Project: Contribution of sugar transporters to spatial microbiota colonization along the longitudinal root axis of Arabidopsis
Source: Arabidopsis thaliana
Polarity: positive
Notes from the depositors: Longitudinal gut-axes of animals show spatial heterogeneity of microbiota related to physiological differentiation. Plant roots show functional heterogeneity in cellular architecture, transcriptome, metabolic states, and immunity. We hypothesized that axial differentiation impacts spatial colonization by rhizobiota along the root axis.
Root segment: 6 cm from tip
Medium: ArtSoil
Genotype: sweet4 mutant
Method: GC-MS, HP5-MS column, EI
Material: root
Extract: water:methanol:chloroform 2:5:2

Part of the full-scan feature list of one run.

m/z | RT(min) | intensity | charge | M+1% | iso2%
117.0 | 9.29 | 5.3e3 | - | - | -
116.0 | 9.29 | 3.6e3 | - | - | -
119.0 | 9.29 | 2.2e3 | - | - | -
101.0 | 9.29 | 4.2e3 | - | - | -
340.9 | 9.30 | 1.8e3 | - | - | -
222.0 | 9.30 | 1.9e3 | 1 | 20 | -
88.9 | 9.31 | 2.0e3 | - | - | -
184.0 | 9.32 | 1.2e4 | 1 | 13 | 8
285.1 | 9.32 | 4.2e3 | 1 | 29 | -
86.0 | 9.32 | 2.4e3 | - | - | -
174.1 | 9.33 | 2.4e3 | - | - | -
99.0 | 9.35 | 3.2e3 | - | - | -
256.1 | 9.35 | 2.6e3 | - | - | -
113.0 | 9.35 | 2.2e3 | - | - | -
241.1 | 9.35 | 7.2e3 | 1 | 24 | 12
255.0 | 9.35 | 3.7e3 | - | - | -
256.0 | 9.35 | 3.4e3 | - | - | -
143.0 | 9.37 | 1.8e3 | - | - | -
245.1 | 9.37 | 9.7e3 | 1 | 21 | 11
97.0 | 9.40 | 2.1e3 | - | - | -
103.0 | 9.42 | 5.7e3 | - | - | -
191.0 | 9.42 | 1.7e3 | - | - | -
221.1 | 9.45 | 1.1e4 | 1 | 23 | 13
281.0 | 9.45 | 5.3e3 | - | - | -
129.0 | 9.45 | 2.2e3 | - | - | -
355.0 | 9.45 | 4.8e3 | - | - | -
267.0 | 9.45 | 4.5e3 | - | - | -
443.1 | 9.45 | 3.3e3 | - | - | -
356.0 | 9.45 | 2.3e3 | - | - | -
444.1 | 9.45 | 1.7e3 | - | - | -
268.0 | 9.45 | 1.7e3 | - | - | -
357.0 | 9.45 | 1.3e3 | 1 | 32 | 20
282.0 | 9.46 | 2.0e3 | - | - | -
217.1 | 9.46 | 3.4e3 | 1 | 26 | -
213.0 | 9.46 | 1.6e3 | - | - | -
225.1 | 9.48 | 1.7e3 | - | - | -
105.0 | 9.50 | 2.5e3 | - | - | -
143.0 | 9.51 | 2.5e3 | - | - | -
119.0 | 9.51 | 2.3e3 | - | - | -
61.0 | 9.51 | 2.3e3 | - | - | -
